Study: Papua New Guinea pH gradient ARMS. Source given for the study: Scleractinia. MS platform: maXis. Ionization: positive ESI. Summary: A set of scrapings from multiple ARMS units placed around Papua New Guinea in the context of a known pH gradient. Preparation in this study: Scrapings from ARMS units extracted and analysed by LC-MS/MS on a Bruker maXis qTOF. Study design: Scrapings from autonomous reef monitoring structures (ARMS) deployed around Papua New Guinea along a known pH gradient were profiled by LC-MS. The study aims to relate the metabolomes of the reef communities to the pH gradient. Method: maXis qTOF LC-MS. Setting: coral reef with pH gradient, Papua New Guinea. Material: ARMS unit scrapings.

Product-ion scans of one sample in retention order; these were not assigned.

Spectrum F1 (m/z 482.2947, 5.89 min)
m/z|abundance
184.0747|100
104.1076|75
185.0746|39
125.0001|37
105.1105|35
176.9959|28
258.1111|21
168.0773|20
292.0408|16
98.9865|15
107.9660|15
425.2664|15
424.7617|15
169.0818|14

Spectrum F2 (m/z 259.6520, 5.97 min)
m/z|abundance
184.0732|100
104.1087|65
210.9710|52
162.9457|51
112.9928|43
104.1315|39
192.9591|36
136.9316|33
228.9772|32
199.0574|23
258.0437|22
218.9344|22
125.0027|20
154.9420|20

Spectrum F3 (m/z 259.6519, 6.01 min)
m/z|abundance
104.1092|100
147.9604|56
168.0766|50
162.9458|49
207.0142|49
236.9888|44
257.2051|43
238.1102|41
243.1670|41
241.2684|39
257.3040|38
184.0716|37
236.9539|37
140.0161|35

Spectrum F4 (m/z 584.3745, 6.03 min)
m/z|abundance
104.1073|100
584.3683|41
184.0760|32
479.1898|11
145.1058|9
226.9422|8
282.9172|8
417.3382|8
157.1055|8
565.2634|8
156.9534|7
225.1661|7
105.1025|7
181.0244|7

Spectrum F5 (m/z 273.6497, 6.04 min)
m/z|abundance
184.0735|100
112.9904|76
162.9462|66
240.0991|58
181.0237|54
136.9331|46
125.0014|41
193.9607|39
104.1052|38
139.0382|38
140.9290|38
264.9743|34
192.9586|33
180.9578|28

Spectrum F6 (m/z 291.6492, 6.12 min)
m/z|abundance
184.0728|100
104.1043|87
210.9683|75
228.9778|54
125.0011|50
112.9905|47
240.0981|46
131.0005|44
254.9953|44
136.9295|41
166.0648|37
180.9513|37
258.1855|33
222.0229|32

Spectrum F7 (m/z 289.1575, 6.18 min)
m/z|abundance
136.9309|100
172.9543|38
154.9431|28
118.9214|24
228.9790|23
184.0718|21
192.9568|17
198.9671|14
210.9684|14
162.9447|14
161.9663|13
136.9594|12
190.9627|11
210.9879|11

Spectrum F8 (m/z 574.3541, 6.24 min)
m/z|abundance
184.0725|100
574.3485|19
104.1065|18
515.2737|9
459.2440|8
556.3345|8
318.2352|8
222.1381|7
162.9350|7
485.2535|7
258.1122|7
105.1084|7
185.0741|7
475.2315|7

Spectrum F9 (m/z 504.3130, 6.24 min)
m/z|abundance
104.1063|100
184.0752|71
339.2855|55
443.2537|54
363.2827|38
415.2205|35
502.3694|31
444.2551|29
445.2651|27
164.0061|25
446.2749|22
459.2468|19
333.2959|17
202.0582|16

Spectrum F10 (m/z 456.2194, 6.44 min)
m/z|abundance
456.2157|100
257.1349|3
331.2689|3
453.9668|3
454.2078|3
419.2182|3
125.9400|3
293.0688|3
168.9757|2
210.9932|2
223.9952|2
358.1086|2
296.8216|2
313.2680|2

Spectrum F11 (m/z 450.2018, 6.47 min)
m/z|abundance
450.1984|100
432.1891|8
433.1868|6
260.0246|5
107.0930|4
448.3003|4
242.1563|4
181.9756|4
323.2262|4
165.0229|4
251.1261|4
292.0288|4
312.0647|4
184.1108|4

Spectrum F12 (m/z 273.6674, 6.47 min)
m/z|abundance
184.0724|100
112.9908|45
162.9466|43
210.9681|32
104.1074|28
226.0130|25
118.9194|24
136.9306|24
192.9570|24
228.9756|23
158.0397|19
149.0348|18
105.1173|17
231.9443|16

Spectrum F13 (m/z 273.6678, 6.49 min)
m/z|abundance
104.1066|100
112.9919|79
210.9686|63
184.0713|61
180.9603|44
192.9558|41
240.0295|38
136.9322|36
162.9480|32
139.0267|29
223.0002|29
228.9835|26
272.1524|26
121.0188|25

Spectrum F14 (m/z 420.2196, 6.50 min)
m/z|abundance
420.2134|100
216.1440|22
225.0764|19
333.1371|18
223.0537|18
267.0223|17
146.9855|16
355.2280|15
415.9650|13
224.9063|13
205.1202|12
215.0453|12
272.7601|11
304.8957|11

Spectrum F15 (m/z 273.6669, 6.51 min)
m/z|abundance
184.0737|100
104.1078|97
125.0000|73
228.9808|70
99.9855|64
210.9697|58
208.0044|56
192.9579|53
112.9912|50
244.0268|50
139.0313|42
180.9606|36
185.0799|36
204.9409|36

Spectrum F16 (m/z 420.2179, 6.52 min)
m/z|abundance
420.2166|100
104.1074|30
218.9828|21
167.0490|19
139.0360|19
418.1846|18
179.1387|16
300.9164|15
174.1302|14
317.2083|13
378.2528|13
291.1238|13
284.2346|12
417.2003|12

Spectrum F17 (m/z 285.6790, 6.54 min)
m/z|abundance
184.0745|100
104.1074|68
228.9817|61
162.9474|50
158.0384|49
192.9588|48
268.1689|48
112.9948|43
125.0004|33
136.9283|32
258.0430|32
226.0165|26
254.9942|26
156.0393|22

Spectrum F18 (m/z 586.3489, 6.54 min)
m/z|abundance
459.2842|100
518.3566|49
104.1063|31
460.2872|28
519.3567|20
520.3610|15
184.0701|15
105.1130|12
437.2393|9
584.2449|8
459.3437|8
104.0554|8
503.1500|7
124.9969|6

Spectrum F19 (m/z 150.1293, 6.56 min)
m/z|abundance
135.1044|100
134.0963|65
120.0804|23
136.1055|19
150.1281|19
107.0722|5
135.0770|5
121.0789|4
137.1092|4

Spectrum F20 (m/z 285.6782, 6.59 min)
m/z|abundance
104.1069|100
112.9924|63
184.0740|56
254.9965|42
228.9774|35
268.1593|33
192.9586|28
210.9676|26
180.9569|24
136.9306|23
236.9860|22
210.9972|21
244.0334|20
240.0290|20

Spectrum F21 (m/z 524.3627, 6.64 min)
m/z|abundance
459.2845|100
184.0747|90
104.1074|83
518.3600|80
471.2894|79
460.2877|54
521.3497|52
522.3621|45
496.3763|40
521.8508|31
472.2791|26
472.2895|26
473.2803|26
519.3591|23

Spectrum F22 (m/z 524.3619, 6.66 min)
m/z|abundance
184.0737|100
518.3578|60
104.1055|42
524.3643|34
521.8351|22
521.3397|20
471.2800|20
519.3596|18
459.2837|16
492.3191|15
482.2212|14
168.0840|13
482.8114|13
522.3961|13

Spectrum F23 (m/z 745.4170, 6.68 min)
m/z|abundance
745.4144|100
409.0369|18
104.1070|15
459.2769|11
237.0085|11
471.2717|8
562.3792|8
632.3497|8
355.3509|7
531.3589|7
518.3535|7
465.2851|7
637.2069|6
356.3570|6

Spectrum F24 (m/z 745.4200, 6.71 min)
m/z|abundance
745.4131|100
409.0220|17
562.3770|10
291.1703|9
237.0167|9
276.0529|9
553.3075|9
158.9655|8
104.1029|8
629.2494|8
663.2596|8
364.2901|7
504.3469|7
458.2421|7

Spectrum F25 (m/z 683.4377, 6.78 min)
m/z|abundance
683.4284|100
546.3556|18
487.2832|14
104.1076|13
419.1815|12
105.1087|12
249.1023|11
539.2890|11
461.2252|11
547.3579|11
262.9209|10
359.2488|10
460.8748|10
539.3352|10

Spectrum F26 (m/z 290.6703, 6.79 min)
m/z|abundance
184.0753|100
93.0655|30
131.0010|27
266.1645|27
125.1453|27
162.9485|26
176.0515|25
158.0348|23
239.0111|23
273.9744|22
101.1337|21
105.1088|21
211.9688|21
240.0213|21

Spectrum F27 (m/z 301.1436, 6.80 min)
m/z|abundance
184.0749|100
104.1081|92
136.9307|72
162.9455|61
112.9903|48
198.9691|44
139.0336|41
154.9417|38
192.9595|36
180.9563|33
130.9992|32
124.9987|30
210.9728|27
240.0367|21

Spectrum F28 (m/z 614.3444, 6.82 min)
m/z|abundance
487.2786|100
104.1068|86
546.3516|53
488.2757|49
485.2973|48
159.0888|26
544.3674|26
511.2701|22
596.3412|20
434.2146|19
465.2273|18
248.9421|16
503.7891|16
399.1714|15

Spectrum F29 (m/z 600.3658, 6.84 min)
m/z|abundance
473.3005|100
532.3732|77
474.3051|34
533.3749|28
534.3915|15
104.1076|14
395.2170|11
452.2634|11
475.2996|10
451.2511|10
598.3750|10
307.0468|9
107.9680|8
288.0380|8

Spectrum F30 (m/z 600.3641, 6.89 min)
m/z|abundance
184.0738|100
473.2988|93
532.3715|86
104.1065|74
580.3699|28
533.3747|25
474.3153|24
597.3884|20
598.3881|20
185.0768|18
238.9397|18
581.3676|18
217.0925|17
379.8866|16

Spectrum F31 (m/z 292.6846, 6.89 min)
m/z|abundance
184.0720|100
112.9921|82
162.9456|75
258.0391|67
210.9687|59
236.9841|54
192.9581|47
291.1630|42
274.6964|38
136.0480|37
193.9657|36
201.0415|36
256.1651|33
214.9630|32

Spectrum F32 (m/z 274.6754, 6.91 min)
m/z|abundance
112.9900|100
104.1063|90
184.0740|82
210.9706|72
192.9588|65
162.9466|58
136.9308|39
131.0020|33
236.9912|32
240.0300|28
228.9819|26
198.9699|24
124.9970|24
254.9890|24

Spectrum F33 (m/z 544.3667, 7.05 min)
m/z|abundance
104.1063|100
487.3173|53
544.3636|31
485.2993|25
184.0750|24
457.2710|20
473.3062|15
501.2922|14
198.9594|12
264.0583|12
146.9794|11
158.9619|11
521.4022|11
177.9950|11

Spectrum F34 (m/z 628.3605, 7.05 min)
m/z|abundance
560.3727|100
104.1073|98
184.0746|54
501.3034|42
558.3984|29
210.8981|27
311.2595|26
502.3047|23
200.9511|21
308.1362|20
425.8334|19
353.9165|19
503.3162|19
502.2944|18

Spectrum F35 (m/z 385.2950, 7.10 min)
m/z|abundance
385.2910|100
240.1104|15
332.7627|12
236.9967|10
329.2036|9
173.0794|9
324.3217|9
317.2076|8
147.1167|8
220.8831|8
269.2674|8
298.9580|7
127.0088|7
232.9303|6

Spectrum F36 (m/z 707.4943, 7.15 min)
m/z|abundance
707.4893|100
546.4152|23
345.8565|17
104.1111|17
463.8655|17
361.2806|15
624.3868|15
262.0662|14
388.9510|14
338.1132|13
415.8912|13
576.8806|13
145.0624|13
443.1216|13

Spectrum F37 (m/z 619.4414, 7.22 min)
m/z|abundance
619.4406|100
262.0508|16
233.2347|13
391.0745|13
593.2051|13
226.9557|12
423.3487|12
211.0486|12
158.9642|12
315.1524|12
405.1387|12
290.8760|11
461.8632|11
137.1161|11

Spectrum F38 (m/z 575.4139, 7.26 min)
m/z|abundance
575.4131|100
146.9828|49
515.3140|33
369.3359|29
516.3130|20
370.3474|14
184.0739|12
336.9452|11
313.3141|10
573.5215|10
104.1093|10
105.0741|9
372.9416|9
151.1488|9

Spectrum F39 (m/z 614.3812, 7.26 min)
m/z|abundance
487.3192|100
546.3870|82
488.3186|77
104.1079|74
547.3909|58
184.0727|33
456.9488|22
465.2798|22
223.9612|22
258.1062|20
546.4675|20
164.9182|20
272.9509|20
428.2557|20

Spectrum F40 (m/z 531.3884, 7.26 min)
m/z|abundance
531.3900|100
473.3026|25
474.2946|14
489.3362|11
473.3572|7
262.9257|6
209.1330|6
171.0024|6
489.2959|6
158.9669|6
491.2939|5
195.0040|5
462.2477|5
503.1690|5

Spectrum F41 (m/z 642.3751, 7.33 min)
m/z|abundance
574.3849|100
104.1079|75
515.3058|68
516.3052|49
575.3864|40
493.2693|25
502.8596|21
144.9257|20
577.3917|18
515.3879|18
382.8481|18
576.2542|17
400.3326|17
426.8184|17

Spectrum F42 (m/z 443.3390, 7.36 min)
m/z|abundance
443.3370|100
315.1516|15
220.9333|15
299.1713|14
251.1291|14
369.2543|14
243.0769|13
302.2047|12
368.2363|12
281.1821|12
93.0730|12
309.1862|12
261.8988|10
161.1243|10

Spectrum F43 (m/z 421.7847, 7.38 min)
m/z|abundance
353.2655|100
304.6820|30
295.6825|23
288.9205|22
297.6796|18
296.2324|17
313.6825|17
220.9543|17
332.3004|16
294.7043|16
357.3165|16
294.6852|16
355.2767|15
296.1805|15

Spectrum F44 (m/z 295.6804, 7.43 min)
m/z|abundance
167.0488|100
104.1073|95
136.9305|81
232.9264|79
228.9862|78
180.9583|77
184.0726|63
250.9475|62
131.0037|62
183.9543|54
149.0373|52
254.9978|52
162.9433|52
163.9152|51

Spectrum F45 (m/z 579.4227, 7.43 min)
m/z|abundance
184.0734|100
517.3217|26
185.0759|13
105.1096|13
104.1067|12
518.3141|9
576.4321|8
249.1606|7
161.0966|6
561.2766|6
368.1488|6
365.2981|6
297.1029|6
282.0006|6

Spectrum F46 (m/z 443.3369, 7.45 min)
m/z|abundance
443.3350|100
158.0395|12
255.0041|12
184.0741|10
199.1105|10
294.6788|10
119.0888|10
303.1486|9
135.0379|9
325.2183|9
124.9426|9
250.9367|8
341.1758|8
259.1330|8

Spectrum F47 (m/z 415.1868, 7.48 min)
m/z|abundance
347.1973|100
348.2014|35
255.1183|12
219.1323|12
359.2293|11
185.0108|10
325.2109|10
150.1274|10
345.1571|10
135.1165|10
327.1338|9
344.2961|9
265.0740|8
253.1544|8

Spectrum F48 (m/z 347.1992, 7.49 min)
m/z|abundance
158.1033|100
207.0739|97
133.0952|93
325.2001|93
345.1977|93
143.0130|90
178.0263|90
229.0704|88
150.1030|83
333.1399|79
347.1959|72
196.0222|69
272.0828|69
220.1380|67

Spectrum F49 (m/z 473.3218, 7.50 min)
m/z|abundance
341.1786|100
342.1832|25
247.1645|18
173.1321|15
303.2297|14
161.1327|13
343.1824|11
119.0865|11
347.2195|9
363.2614|9
165.0916|8
341.1019|8
145.1112|8
200.9540|8

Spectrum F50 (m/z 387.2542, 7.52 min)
m/z|abundance
341.1778|100
342.1840|36
343.1926|29
331.2291|20
147.0493|18
185.0816|18
260.8469|18
280.1155|18
109.1001|17
286.1465|17
193.0498|17
324.2755|16
360.1919|16
303.1225|16

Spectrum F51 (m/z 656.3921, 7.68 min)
m/z|abundance
588.4000|100
529.3276|94
104.1054|64
530.3273|52
589.4034|43
586.4246|40
528.3467|27
184.0685|27
508.2900|26
507.2806|25
362.8594|18
589.5150|17
629.1993|17
226.9548|16

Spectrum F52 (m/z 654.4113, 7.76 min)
m/z|abundance
104.1049|100
586.4247|71
527.3488|58
587.4215|47
528.3547|36
588.4108|36
529.3246|32
349.2080|28
530.3599|28
482.2716|23
314.8489|21
589.4226|21
184.0789|21
371.1879|21

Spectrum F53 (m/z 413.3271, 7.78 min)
m/z|abundance
413.3221|100
367.1904|26
137.0949|17
269.1826|16
113.0326|16
123.0811|15
397.2414|15
219.0738|13
155.0269|13
175.1151|13
105.0028|13
201.1661|13
331.2258|13
332.2693|13

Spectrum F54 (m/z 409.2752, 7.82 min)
m/z|abundance
409.2729|100
317.1912|17
97.9978|11
98.1003|11
299.1895|11
224.9147|11
379.2121|11
195.1177|10
213.1230|10
275.1774|10
143.0868|9
237.1711|9
213.1695|8
291.2689|8

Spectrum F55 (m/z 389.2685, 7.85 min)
m/z|abundance
343.1934|100
361.2028|50
344.1995|27
193.0475|14
349.2085|13
247.1397|11
145.1080|10
183.0671|10
281.1020|10
343.0347|10
218.1467|10
232.0775|10
243.0830|10
110.0667|9

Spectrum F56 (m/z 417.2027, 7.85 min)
m/z|abundance
349.2101|100
350.2108|36
107.9659|16
211.1521|16
147.0805|16
415.3436|15
149.0250|15
163.0092|15
285.1169|15
328.2149|15
361.1824|14
150.1373|14
343.1895|14
379.1658|13

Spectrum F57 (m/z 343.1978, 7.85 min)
m/z|abundance
343.1980|100
245.0818|23
183.0348|21
161.1318|19
121.1019|19
263.1023|19
97.9684|19
173.0171|15
180.1732|15
149.1003|15
111.9862|14
165.0188|14
164.1164|14
333.1766|14

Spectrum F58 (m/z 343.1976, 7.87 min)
m/z|abundance
343.1932|100
109.0986|20
149.0296|19
183.0312|18
191.0332|17
124.9913|17
211.0636|17
197.0496|16
105.0696|16
191.1845|16
205.0587|16
193.0538|16
131.0177|14
159.0476|13

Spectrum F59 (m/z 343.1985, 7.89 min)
m/z|abundance
343.1935|100
105.0738|23
205.0532|21
97.9662|20
111.9823|17
135.1188|16
199.0402|16
341.1765|15
105.0024|14
264.0996|13
250.0954|12
151.0383|12
171.0346|12
201.0558|12

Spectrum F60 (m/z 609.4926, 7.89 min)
m/z|abundance
305.2463|100
163.1512|70
121.1021|45
171.1208|45
306.2512|35
147.1201|31
149.0978|29
591.4592|28
287.2343|28
109.1033|26
207.1409|25
173.1295|24
245.2281|23
311.2067|23

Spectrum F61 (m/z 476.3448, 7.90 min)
m/z|abundance
343.1949|100
344.1973|36
361.2066|30
349.2070|19
221.1553|18
408.2878|13
119.0908|10
306.2495|9
379.2895|9
93.0710|8
236.1729|8
350.0883|8
362.2163|8
290.1863|8

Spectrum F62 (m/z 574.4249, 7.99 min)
m/z|abundance
515.3469|100
516.3571|41
104.1056|37
574.4265|35
304.9050|20
335.1847|20
427.1641|19
132.9897|18
288.9371|18
368.2208|17
505.3398|16
158.9590|15
301.1468|15
246.9550|15

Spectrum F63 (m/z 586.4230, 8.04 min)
m/z|abundance
527.3487|100
584.3715|47
529.3391|38
104.1050|35
381.2306|22
528.3416|20
262.9241|18
528.4005|18
104.1255|17
584.8816|17
519.2649|16
246.9428|16
465.2558|15
200.9520|14

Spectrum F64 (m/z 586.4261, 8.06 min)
m/z|abundance
527.3430|100
104.1076|69
528.3528|44
586.4255|41
379.2246|40
584.3873|39
380.2280|29
185.0800|22
184.0741|21
250.0011|20
584.9243|20
107.0558|18
399.3618|18
525.1932|17

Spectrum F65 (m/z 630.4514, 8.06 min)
m/z|abundance
184.0737|100
630.4451|46
104.1076|30
185.0741|22
424.3839|14
349.2214|13
208.9397|13
628.4237|13
289.9255|13
146.9863|13
379.2214|12
627.3789|12
184.1133|12
249.1617|12

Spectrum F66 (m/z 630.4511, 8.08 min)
m/z|abundance
184.0730|100
104.1114|44
447.3818|32
630.4496|31
628.4486|30
379.2238|29
628.4155|27
423.3820|23
349.2140|20
313.2254|19
273.1838|19
570.3652|18
146.9821|18
612.4609|18

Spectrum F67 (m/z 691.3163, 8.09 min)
m/z|abundance
691.3065|100
336.9160|19
597.5056|18
107.9679|17
226.9429|17
359.2596|17
377.1610|17
357.2030|16
497.2570|16
200.9516|15
313.1973|15
381.1913|14
227.9544|14
509.1721|14

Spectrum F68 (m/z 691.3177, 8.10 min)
m/z|abundance
691.3145|100
485.1552|22
375.2647|20
325.2222|19
313.2131|18
423.1922|17
280.9220|17
343.2143|17
226.9492|16
307.1905|16
428.2593|16
475.2333|15
648.7489|15
385.1926|15

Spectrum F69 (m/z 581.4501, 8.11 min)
m/z|abundance
313.2117|100
184.0742|26
314.2146|12
104.1059|5
313.2650|4

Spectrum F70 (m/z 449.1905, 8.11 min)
m/z|abundance
313.2152|100
314.2115|18
162.1288|15
242.9281|15
291.1504|15
134.9871|14
341.2049|13
307.1933|13
213.0470|13
107.9729|12
213.1116|12
226.1374|12
289.1131|12
240.1074|11

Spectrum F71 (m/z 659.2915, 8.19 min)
m/z|abundance
659.2856|100
621.3939|10
104.1091|7
391.1718|7
657.4760|7
351.2229|6
353.9121|6
405.2257|6
496.3080|6
502.8601|5
642.4429|5
319.2595|5
462.8375|5
272.9044|5

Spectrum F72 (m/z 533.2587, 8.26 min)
m/z|abundance
533.2528|100
515.2419|79
516.2455|54
464.3175|13
463.3113|13
489.2631|13
506.2456|12
473.3079|10
518.2413|10
517.2439|10
474.2982|9
186.1142|9
515.2949|8
226.9499|8

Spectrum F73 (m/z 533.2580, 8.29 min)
m/z|abundance
533.2551|100
515.2459|63
463.3069|46
516.2463|31
473.3004|22
531.3928|17
505.2543|16
464.3132|15
323.2009|15
517.2451|14
327.1341|13
458.2591|13
531.2343|13
443.1845|13

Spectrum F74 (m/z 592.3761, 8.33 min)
m/z|abundance
592.3704|100
531.3187|51
167.9786|49
532.3215|25
184.0692|13
207.1858|10
533.2622|9
533.3051|9
191.1105|8
423.3842|8
242.1096|8
534.8055|8
523.3023|8
185.9976|7

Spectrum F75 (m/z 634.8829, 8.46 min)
m/z|abundance
226.9483|100
158.9654|28
632.3824|21
125.0625|17
104.1079|14
277.1315|14
159.9690|14
184.0738|12
327.2207|12
631.9171|11
632.6227|11
533.3833|11
310.9290|11
259.0908|10

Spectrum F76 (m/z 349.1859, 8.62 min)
m/z|abundance
109.0686|100
167.1487|77
235.0730|72
347.2120|67
214.0914|62
261.1259|58
133.1090|55
107.0783|54
347.1712|47
201.8040|40
240.0945|37
335.1734|33

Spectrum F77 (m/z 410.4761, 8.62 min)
m/z|abundance
410.4710|100
242.2783|22
203.1378|16
111.1213|14
391.2027|14
325.3220|13
175.1068|12
158.1948|12
186.2200|12
214.2516|11
275.2333|11
348.9980|10
221.1341|10
408.3439|9

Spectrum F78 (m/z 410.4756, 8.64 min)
m/z|abundance
410.4713|100
186.2213|17
162.9400|9
315.8112|8
142.9983|8
156.1357|7
270.3188|7
215.1113|7
226.9601|7
243.2838|6
337.2781|6
375.2990|5
343.2287|5
155.0831|5

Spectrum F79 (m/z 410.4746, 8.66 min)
m/z|abundance
410.4728|100
125.0201|12
185.1296|10
210.1866|10
140.9543|9
242.2855|9
281.2280|8
186.2204|8
247.0952|7
129.0689|7
158.1867|7
104.1088|7
184.0723|6
270.9182|6

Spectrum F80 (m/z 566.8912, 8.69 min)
m/z|abundance
226.9519|100
158.9649|79
90.9751|33
125.0024|20
226.8825|18
95.0841|18
119.0885|17
147.1236|17
294.9515|16
184.0751|15
278.1760|15
523.2284|15
529.3508|15
209.1206|15

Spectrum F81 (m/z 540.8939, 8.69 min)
m/z|abundance
200.9522|100
184.0817|24
310.9289|19
104.1048|17
538.4279|17
136.1198|15
539.2502|14
243.9333|13
538.4648|13
473.2989|13
265.9589|12
179.1058|12
226.9464|11
379.8162|11

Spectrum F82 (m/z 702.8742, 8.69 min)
m/z|abundance
362.9273|100
226.9506|76
430.9113|50
638.9655|22
363.9516|21
294.9373|20
385.2226|19
637.3918|19
107.9677|19
636.4326|18
634.0049|18
618.3975|17
327.9545|17
498.8060|17

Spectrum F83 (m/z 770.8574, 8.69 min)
m/z|abundance
226.9496|100
184.0748|28
362.9259|28
294.9360|15
498.8993|15
336.9424|13
430.9185|13
768.6223|12
540.9152|12
767.5775|12
501.3160|11
432.9204|11
354.8966|11
185.0809|11

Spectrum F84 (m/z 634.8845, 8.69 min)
m/z|abundance
226.9514|100
184.0734|63
632.4579|32
158.9632|19
450.4358|17
362.9354|16
246.1296|16
389.2053|14
104.1048|14
258.1082|14
615.4465|14
216.1344|14
454.3215|14
551.3656|13

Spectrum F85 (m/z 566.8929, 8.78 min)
m/z|abundance
226.9516|100
158.9670|28
200.9461|16
322.9153|14
104.1052|13
294.9370|12
301.2095|12
408.1923|11
211.1466|11
228.9535|11
309.2095|10
284.9124|9
184.0759|9
160.9679|9

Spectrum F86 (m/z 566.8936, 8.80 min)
m/z|abundance
226.9544|100
158.9658|46
340.2115|22
227.9503|17
228.8640|17
362.8503|16
312.1819|16
407.1932|16
564.4706|16
219.2132|15
279.1615|15
329.1872|14
379.2531|14
228.9634|14

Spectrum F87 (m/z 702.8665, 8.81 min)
m/z|abundance
226.9515|100
362.9316|38
158.9646|35
636.3985|26
294.9413|19
227.9707|16
378.9121|15
524.9500|15
664.4070|14
435.2488|14
423.3866|13
682.5502|13
430.9119|13
228.9634|12

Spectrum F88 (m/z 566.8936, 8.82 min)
m/z|abundance
226.9510|100
158.9651|31
227.9540|14
200.9735|14
216.9456|14
336.9388|13
430.2744|13
184.0779|13
383.3539|12
104.1048|12
271.1575|12
438.8996|11
413.3010|10
521.3455|9

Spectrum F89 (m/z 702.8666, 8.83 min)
m/z|abundance
226.9500|100
362.9274|33
636.3998|27
158.9606|20
455.3529|15
377.1718|14
614.3215|14
393.2796|12
217.1655|12
430.9036|12
696.3614|12
670.3711|12
325.1674|12
294.9341|11

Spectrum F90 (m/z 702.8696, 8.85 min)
m/z|abundance
226.9522|100
362.9276|43
294.9372|26
336.9197|25
371.2001|16
535.4108|15
227.9534|15
184.0747|15
310.9703|14
364.9232|14
229.2111|14
345.1631|14
158.9621|13
352.8890|13

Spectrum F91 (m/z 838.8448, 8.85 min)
m/z|abundance
226.9528|100
430.9126|80
362.9295|50
441.3325|18
636.4042|18
497.9695|17
327.9213|16
383.2984|16
498.9078|16
720.8337|16
440.8769|16
158.9645|15
336.9197|15
294.9474|15
